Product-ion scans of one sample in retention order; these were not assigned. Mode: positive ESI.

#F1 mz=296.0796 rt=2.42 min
strong (>30%): 236.0555 268.0485 296.0798
medium (5-30%): 132.9328 168.0604 180.0587 200.0504 208.0178 237.0597 240.0508 268.0855
weak (<5%): 98.9471 177.9698

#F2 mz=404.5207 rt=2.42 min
strong (>30%): 112.9636 130.9776 148.9888 164.9627 166.9996
medium (5-30%): 129.0769 177.0134 187.9808 190.9999 194.0945 317.1257

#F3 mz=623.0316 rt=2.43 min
strong (>30%): 477.9851 540.0040 558.0150 623.0314
medium (5-30%): 289.9308 331.9437 351.9512 393.9637 413.9709 415.9661 455.9823 457.9785 475.9894 541.0060

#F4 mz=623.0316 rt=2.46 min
strong (>30%): 477.9855 540.0035 558.0151 623.0311
medium (5-30%): 289.9306 331.9442 351.9513 393.9632 413.9699 415.9664 455.9823 457.9788 475.9892 541.0068

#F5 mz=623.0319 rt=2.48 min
strong (>30%): 477.9856 540.0037 558.0144 623.0314
medium (5-30%): 289.9314 331.9445 351.9517 393.9634 413.9703 415.9661 455.9829 457.9785 475.9888 541.0060

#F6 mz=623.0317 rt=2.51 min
strong (>30%): 477.9852 540.0039 558.0152 623.0318
medium (5-30%): 289.9315 331.9439 351.9509 393.9635 413.9712 415.9658 455.9828 457.9797 475.9901 541.0068

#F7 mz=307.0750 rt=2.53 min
strong (>30%): 120.0181 123.0529 124.0609 136.0146 183.9859 186.0141 204.0257 213.0949 241.0939 307.0750
medium (5-30%): 93.0044 108.0162 122.0443 148.0264

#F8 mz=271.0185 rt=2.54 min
strong (>30%): 92.0197 108.0167 155.9890
medium (5-30%): 65.0050 110.0328 116.0007
weak (<5%): 80.0180 109.0201 156.9923

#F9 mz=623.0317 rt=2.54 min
strong (>30%): 477.9854 540.0037 558.0151 623.0316
medium (5-30%): 289.9314 331.9431 351.9509 393.9635 413.9698 415.9659 455.9827 457.9787 475.9893 541.0045

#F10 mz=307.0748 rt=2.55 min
strong (>30%): 120.0184 123.0532 124.0611 148.0276 183.9863 186.0128 204.0256 213.0956 241.0936 307.0749
medium (5-30%): 93.0026 96.0393 108.0167 136.0150

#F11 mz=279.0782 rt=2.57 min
strong (>30%): 108.0166 124.0611 155.9888 204.0255
medium (5-30%): 92.0197 95.0310 122.0451 125.0639 186.0134 213.0961 279.0776
weak (<5%): 107.0324 123.0526 125.0458

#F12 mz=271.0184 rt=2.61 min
strong (>30%): 92.0196 108.0167 155.9890
medium (5-30%): 65.0050 109.0195 110.0325 116.0011
weak (<5%): 80.0180

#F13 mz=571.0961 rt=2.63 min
strong (>30%): 301.0614
medium (5-30%): 155.9895 204.0249 279.0778 293.0025 302.0646 363.0017
weak (<5%): 124.0611 186.0143 303.0581 344.9893 371.0598

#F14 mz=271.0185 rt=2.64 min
strong (>30%): 92.0194 108.0166 155.9888
medium (5-30%): 65.0056 110.0316 116.0006
weak (<5%): 109.0199 156.9906

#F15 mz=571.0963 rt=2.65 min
strong (>30%): 301.0613
medium (5-30%): 279.0783 293.0018 302.0646 303.0581 363.0033
weak (<5%): 146.0473 296.0789 323.0404 345.9901

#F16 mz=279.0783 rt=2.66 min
strong (>30%): 108.0167 124.0611 155.9891 204.0254
medium (5-30%): 92.0196 95.0310 122.0453 125.0642 186.0136 213.0956
weak (<5%): 109.0200 110.0322 123.0533 279.0775

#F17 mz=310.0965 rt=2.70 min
strong (>30%): 238.0709 282.0625 310.0965
medium (5-30%): 182.0408 210.0376 210.0732 239.0742
weak (<5%): 283.0668

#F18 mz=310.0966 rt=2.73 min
strong (>30%): 238.0708 282.0628
medium (5-30%): 182.0401 210.0374 210.0739 239.0741 283.0653 310.0960
weak (<5%): 211.0768

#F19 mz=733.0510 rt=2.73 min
strong (>30%): 130.9766 377.0091 622.0304
medium (5-30%): 148.9891 167.0024 386.0136 602.0218 623.0297 644.0117
weak (<5%): 223.0328 397.0191

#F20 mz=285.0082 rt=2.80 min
strong (>30%): 92.0197 108.0167 155.9890
medium (5-30%): 65.0050 110.0324 129.9913
weak (<5%): 109.0201

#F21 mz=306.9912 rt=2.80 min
strong (>30%): 210.0374 238.0704 282.0603
medium (5-30%): 130.9757 148.9899 155.9894 182.0399 210.0731 239.0745 285.0125
weak (<5%): 205.0186 305.1404

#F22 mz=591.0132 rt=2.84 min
strong (>30%): 306.9907 308.9886
medium (5-30%): 155.9888 285.0087 307.9931 322.9571 340.9679 358.9803 376.9919 378.9875
weak (<5%): 287.0063 309.9937 325.0045 360.9770

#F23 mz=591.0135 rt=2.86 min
strong (>30%): 306.9913
medium (5-30%): 155.9888 285.0085 307.9941 308.9887 358.9803 376.9932
weak (<5%): 108.0161 287.0056 322.9568 340.9683 378.9906

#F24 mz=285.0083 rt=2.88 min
strong (>30%): 92.0196 108.0167 155.9890
medium (5-30%): 65.0048 110.0325 129.9917
weak (<5%): 80.0180 109.0202

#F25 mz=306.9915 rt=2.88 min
strong (>30%): 210.0360 210.0743 238.0715 282.0634
medium (5-30%): 108.0173 130.9766 144.0583 148.9895 182.0365 239.0769

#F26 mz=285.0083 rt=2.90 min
strong (>30%): 92.0197 108.0167 155.9888
medium (5-30%): 65.0052 110.0331 129.9912 130.9766 148.9893
weak (<5%): 109.0201 156.9920 191.0035

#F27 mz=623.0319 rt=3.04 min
strong (>30%): 477.9849 540.0037 558.0148 623.0316
medium (5-30%): 289.9319 331.9436 351.9513 393.9639 413.9705 415.9665 455.9828 457.9782 475.9891 541.0058

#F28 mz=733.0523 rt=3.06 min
strong (>30%): 130.9766 148.9890 377.0085 622.0284
medium (5-30%): 167.0014 386.0145 602.0215 623.0312 644.0115
weak (<5%): 223.0322 397.0182

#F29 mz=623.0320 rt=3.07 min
strong (>30%): 477.9854 540.0040 558.0154 623.0313
medium (5-30%): 289.9302 331.9444 351.9511 393.9640 413.9708 415.9660 455.9824 457.9790 475.9900 541.0072

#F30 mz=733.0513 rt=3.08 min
strong (>30%): 130.9764 148.9888 377.0090 622.0282
medium (5-30%): 167.0017 386.0134 602.0200 623.0327 644.0095
weak (<5%): 397.0205 645.0125

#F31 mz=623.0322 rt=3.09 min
strong (>30%): 477.9857 540.0043 558.0146 623.0312
medium (5-30%): 289.9311 331.9433 351.9510 393.9635 413.9704 415.9669 455.9832 457.9785 475.9898 541.0065

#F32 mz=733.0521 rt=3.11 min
strong (>30%): 130.9765 377.0080 622.0297
medium (5-30%): 148.9891 167.0013 386.0167 602.0214 623.0334 644.0112
weak (<5%): 397.0209 624.0372 641.0005

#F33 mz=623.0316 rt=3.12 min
strong (>30%): 477.9850 540.0038 558.0154 623.0319
medium (5-30%): 289.9314 331.9434 351.9507 393.9639 413.9709 415.9662 455.9829 457.9780 475.9898 541.0054

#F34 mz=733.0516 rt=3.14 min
strong (>30%): 130.9763 148.9893 377.0078 622.0281
medium (5-30%): 167.0021 386.0132 397.0201 602.0225 623.0317 644.0082
weak (<5%): 223.0303 641.0043 645.0205

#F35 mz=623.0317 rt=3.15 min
strong (>30%): 477.9850 540.0041 558.0146 623.0316
medium (5-30%): 289.9320 331.9439 351.9510 393.9638 413.9710 415.9670 455.9827 457.9795 475.9900 541.0059

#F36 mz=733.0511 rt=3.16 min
strong (>30%): 130.9766 377.0083 622.0294
medium (5-30%): 148.9895 167.0017 386.0150 397.0227 602.0228 623.0332 644.0094
weak (<5%): 641.0042

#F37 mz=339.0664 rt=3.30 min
strong (>30%): 154.0386 155.0464 156.0540 183.9859 339.0656
medium (5-30%): 93.0032 120.0173 126.0418 136.0157 140.0208 148.0277 157.0266 201.0361 273.0848

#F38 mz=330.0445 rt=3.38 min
strong (>30%): 108.0172 155.9884 156.0544 177.0316 311.0699
medium (5-30%): 127.0250 202.0148 218.0029 230.0287 230.0612 245.0858 312.0735

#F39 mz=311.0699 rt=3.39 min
strong (>30%): 108.0167 155.9889 156.0543
medium (5-30%): 92.0197 127.0244 141.0294 154.0384 155.0460 157.0567 173.0375 218.0059 230.0631 245.0880 311.0692

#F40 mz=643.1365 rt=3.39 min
strong (>30%): 333.0524
medium (5-30%): 127.0597 130.9761 171.0568 334.0540 335.0501 602.0247 622.0286
weak (<5%): 143.0598 385.0356

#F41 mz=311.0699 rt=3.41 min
strong (>30%): 108.0167 155.9888 156.0544
medium (5-30%): 92.0195 154.0381 155.0458 173.0373 218.0062 245.0879 311.0694
weak (<5%): 127.0243 141.0294 157.0571 230.0630

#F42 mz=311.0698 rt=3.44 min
strong (>30%): 108.0170 155.9887 156.0542
medium (5-30%): 92.0199 141.0295 154.0384 155.0461 157.0567 173.0377 218.0056 230.0638 238.0719 245.0879 311.0684

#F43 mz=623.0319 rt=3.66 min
strong (>30%): 477.9857 540.0042 558.0157 623.0319
medium (5-30%): 289.9316 331.9437 351.9515 393.9638 413.9706 415.9662 455.9831 457.9786 475.9894 541.0060

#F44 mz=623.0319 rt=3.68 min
strong (>30%): 477.9859 540.0043 558.0155 623.0324
medium (5-30%): 289.9315 331.9442 351.9515 393.9643 413.9702 415.9665 455.9828 457.9795 475.9899 541.0072

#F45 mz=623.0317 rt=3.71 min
strong (>30%): 477.9853 540.0040 558.0156 623.0317
medium (5-30%): 289.9309 331.9442 351.9510 393.9635 413.9707 415.9662 455.9832 457.9779 475.9904 541.0060

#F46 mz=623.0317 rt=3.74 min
strong (>30%): 477.9853 540.0043 558.0147 623.0317
medium (5-30%): 269.9239 289.9310 331.9434 351.9512 393.9636 413.9707 415.9669 455.9824 475.9892 541.0074

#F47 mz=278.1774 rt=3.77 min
strong (>30%): 91.0243 105.0418 117.0433 155.0631 178.0573 179.0649 191.0664 203.0676 204.0748 205.0830 218.0917 233.1164 278.1773
medium (5-30%): 192.0719

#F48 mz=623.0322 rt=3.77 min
strong (>30%): 477.9848 540.0042 558.0151 623.0313
medium (5-30%): 289.9308 331.9442 351.9508 393.9634 413.9707 415.9659 455.9823 457.9791 475.9901 541.0063

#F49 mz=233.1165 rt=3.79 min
strong (>30%): 91.0243 117.0434 178.0574 191.0662 203.0670 204.0745 205.0829 217.0840 218.0915 233.1161
medium (5-30%): 105.0415 155.0631 190.0578 192.0721

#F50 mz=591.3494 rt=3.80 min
strong (>30%): 278.1776
medium (5-30%): 233.1162 279.1808
weak (<5%): 91.0243 117.0437 234.1206

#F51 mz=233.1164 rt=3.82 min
strong (>30%): 91.0239 117.0432 178.0570 191.0664 203.0670 204.0743 205.0821 217.0840 218.0914 233.1160
medium (5-30%): 105.0418 155.0627 192.0731 202.0593

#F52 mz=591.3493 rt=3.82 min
strong (>30%): 278.1770
medium (5-30%): 233.1169 279.1809

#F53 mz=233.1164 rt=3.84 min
strong (>30%): 91.0244 117.0425 178.0572 191.0664 203.0670 204.0746 205.0829 217.0842 218.0919 233.1164
medium (5-30%): 105.0415 155.0620 190.0572 192.0729

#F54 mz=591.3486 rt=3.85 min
strong (>30%): 278.1773
medium (5-30%): 233.1162 279.1804

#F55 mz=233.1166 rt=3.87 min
strong (>30%): 91.0239 178.0577 191.0653 203.0671 204.0738 205.0818 217.0835 218.0910 233.1171
medium (5-30%): 105.0416 115.0274 117.0426 155.0626 190.0571

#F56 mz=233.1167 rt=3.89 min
strong (>30%): 91.0236 178.0575 191.0658 203.0664 204.0741 205.0834 217.0840 218.0906
medium (5-30%): 105.0418 117.0434 129.0427 192.0713 202.0573 233.1165

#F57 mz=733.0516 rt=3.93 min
strong (>30%): 130.9773 148.9885 377.0093 622.0275 644.0125
medium (5-30%): 149.9924 167.0009 278.1767 386.0123 397.0217 602.0193 623.0383 645.0228
weak (<5%): 168.9975

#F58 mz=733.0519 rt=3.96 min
strong (>30%): 130.9766 377.0070 622.0272 644.0094
medium (5-30%): 115.0090 148.9883 167.0013 386.0126 602.0193 623.0296 645.0037 698.0015
weak (<5%): 168.9974 640.9921

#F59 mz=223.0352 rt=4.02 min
strong (>30%): 190.9821 207.0146 208.9941
medium (5-30%): 73.0148 169.0137 191.9813 192.9798 196.9561 208.0148 209.9941 210.9901
weak (<5%): 132.9880 189.0007 214.9685

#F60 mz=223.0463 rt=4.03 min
strong (>30%): 190.9821 207.0145 208.9944
medium (5-30%): 151.0020 169.0129 191.9822 192.9785 196.9571 208.0154 209.9937 210.9909
weak (<5%): 73.0143 180.9603 214.9720

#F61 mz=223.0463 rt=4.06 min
strong (>30%): 190.9824 207.0143 208.9941
medium (5-30%): 73.0142 151.0014 169.0138 191.9812 192.9784 196.9565 208.0160 209.9940 210.9904
weak (<5%): 132.9882 214.9694

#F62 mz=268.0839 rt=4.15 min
strong (>30%): 184.0923 212.0888 268.0832
medium (5-30%): 185.0952 213.0919

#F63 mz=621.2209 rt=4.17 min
strong (>30%): 322.0946
medium (5-30%): 323.0981 393.9636 455.9831 475.9893 477.9852 540.0042 558.0157
weak (<5%): 413.9709 415.9671

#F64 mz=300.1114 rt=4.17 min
strong (>30%): 268.0833
medium (5-30%): 184.0920 212.0896 269.0863 286.0950

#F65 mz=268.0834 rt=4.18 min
strong (>30%): 184.0926 212.0898 268.0831
medium (5-30%): 185.0958 213.0916
weak (<5%): 156.0589

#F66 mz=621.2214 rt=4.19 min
strong (>30%): 322.0947 540.0043
medium (5-30%): 323.0979 331.9431 393.9645 413.9703 415.9665 455.9819 475.9900 477.9851 541.0064 558.0151
weak (<5%): 289.9311 351.9509

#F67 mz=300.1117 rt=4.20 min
strong (>30%): 268.0833
medium (5-30%): 184.0926 212.0896 269.0866 286.0947

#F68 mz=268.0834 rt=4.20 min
strong (>30%): 184.0920 212.0894 268.0834
medium (5-30%): 185.0960 213.0942
weak (<5%): 130.9764 156.0598 168.0617

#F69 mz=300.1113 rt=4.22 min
strong (>30%): 268.0830
medium (5-30%): 184.0921 212.0890 269.0861
weak (<5%): 286.0952

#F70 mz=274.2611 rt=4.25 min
strong (>30%): 256.2486 274.2609
medium (5-30%): 88.0452 91.0248 102.0642 105.0421 106.0588 117.0420 155.0616 191.0651 205.0817 218.0922 233.1170
weak (<5%): 179.0625

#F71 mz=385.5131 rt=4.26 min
strong (>30%): 229.0927 230.0993 231.1081
medium (5-30%): 108.0148 148.9919 155.9901 176.9842 194.9985 215.0738 232.1125 293.0589 319.0429 320.1443 321.1434

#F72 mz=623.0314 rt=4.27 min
strong (>30%): 477.9851 540.0040 558.0145 623.0311
medium (5-30%): 289.9309 331.9432 351.9511 393.9631 413.9704 415.9663 455.9825 457.9786 475.9896 541.0065

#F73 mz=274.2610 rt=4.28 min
strong (>30%): 274.2611
medium (5-30%): 88.0459 91.0243 105.0408 106.0578 115.0264 117.0435 129.0444 178.0589 191.0657 205.0832 218.0916 233.1134 256.2481

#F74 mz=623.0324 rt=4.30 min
strong (>30%): 477.9850 540.0042 558.0154 623.0317
medium (5-30%): 289.9310 331.9440 351.9513 393.9640 413.9700 415.9660 455.9825 457.9790 475.9898 541.0074

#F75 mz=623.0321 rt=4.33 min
strong (>30%): 477.9853 540.0042 558.0151 623.0313
medium (5-30%): 289.9317 331.9442 351.9509 393.9633 413.9707 415.9657 455.9828 457.9784 475.9898 541.0052

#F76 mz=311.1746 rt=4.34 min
strong (>30%): 153.0320 209.0995
medium (5-30%): 111.0172 125.0353 181.0308 181.1042 191.0892 210.1019 237.0947
weak (<5%): 130.9770 156.0545 163.0180 163.0911 219.0867

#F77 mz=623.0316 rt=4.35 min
strong (>30%): 477.9852 540.0038 558.0149 623.0315
medium (5-30%): 289.9305 331.9438 351.9506 393.9640 413.9714 415.9663 455.9825 457.9786 475.9893 541.0054

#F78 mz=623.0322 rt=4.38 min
strong (>30%): 477.9853 540.0039 558.0145 623.0312
medium (5-30%): 269.9242 289.9318 331.9445 351.9508 393.9634 413.9709 415.9668 455.9822 475.9896 541.0060

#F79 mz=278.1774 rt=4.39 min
strong (>30%): 91.0233 105.0415 117.0433 178.0579 179.0641 191.0658 203.0671 205.0825 218.0917 233.1161
medium (5-30%): 129.0450 155.0625 204.0740 217.0825

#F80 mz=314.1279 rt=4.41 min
strong (>30%): 268.0836
medium (5-30%): 184.0927 212.0898 269.0870
weak (<5%): 286.0953

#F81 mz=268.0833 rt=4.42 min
strong (>30%): 184.0923 212.0897 268.0833
medium (5-30%): 185.0960 213.0930
weak (<5%): 156.0585 196.0933

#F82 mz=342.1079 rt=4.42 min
strong (>30%): 268.0835
medium (5-30%): 212.0901 269.0871 286.0926 314.0753 328.0917 342.1038
weak (<5%): 184.0921 319.0894 333.1014

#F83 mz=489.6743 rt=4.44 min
strong (>30%): 328.0917 333.1026 342.1077
medium (5-30%): 268.0834 314.0755 319.0868 343.1110 489.6740
weak (<5%): 305.0706 329.0943 334.1040 388.1008

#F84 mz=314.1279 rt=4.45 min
strong (>30%): 268.0836
medium (5-30%): 184.0926 212.0899 269.0868
weak (<5%): 286.0951

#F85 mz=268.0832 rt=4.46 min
strong (>30%): 184.0924 212.0896 268.0831
medium (5-30%): 185.0959 213.0932
weak (<5%): 156.0584 196.0936

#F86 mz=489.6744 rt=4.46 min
strong (>30%): 328.0918 333.1026 342.1079
medium (5-30%): 268.0835 314.0753 319.0863 343.1103 489.6739
weak (<5%): 334.1033 388.0997

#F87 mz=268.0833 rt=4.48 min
strong (>30%): 184.0923 212.0894 268.0833
medium (5-30%): 185.0959 213.0930
weak (<5%): 156.0585 196.0931

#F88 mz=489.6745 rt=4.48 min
strong (>30%): 328.0912 342.1075
medium (5-30%): 268.0829 314.0756 319.0871 333.1024 336.1102 343.1107 489.6746
weak (<5%): 305.0727 329.0896 388.0999

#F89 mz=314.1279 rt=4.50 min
strong (>30%): 268.0834
medium (5-30%): 184.0925 212.0897 269.0866
weak (<5%): 286.0948

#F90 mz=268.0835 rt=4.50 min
strong (>30%): 184.0922 212.0895 268.0832
medium (5-30%): 185.0954
weak (<5%): 156.0587 213.0919 240.0893

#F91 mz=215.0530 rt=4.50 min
strong (>30%): 184.0931 187.1034 212.0910
medium (5-30%): 92.9896 98.9497 132.9326 136.9927 148.9909 155.0073 162.0700 185.0883 190.0670 211.1253 213.0896

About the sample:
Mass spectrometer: impact HD
Study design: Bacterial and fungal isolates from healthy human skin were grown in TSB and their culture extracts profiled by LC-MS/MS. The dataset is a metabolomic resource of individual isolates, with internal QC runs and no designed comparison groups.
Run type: pooled QC
Project: Human Skin Microbiome Isolates
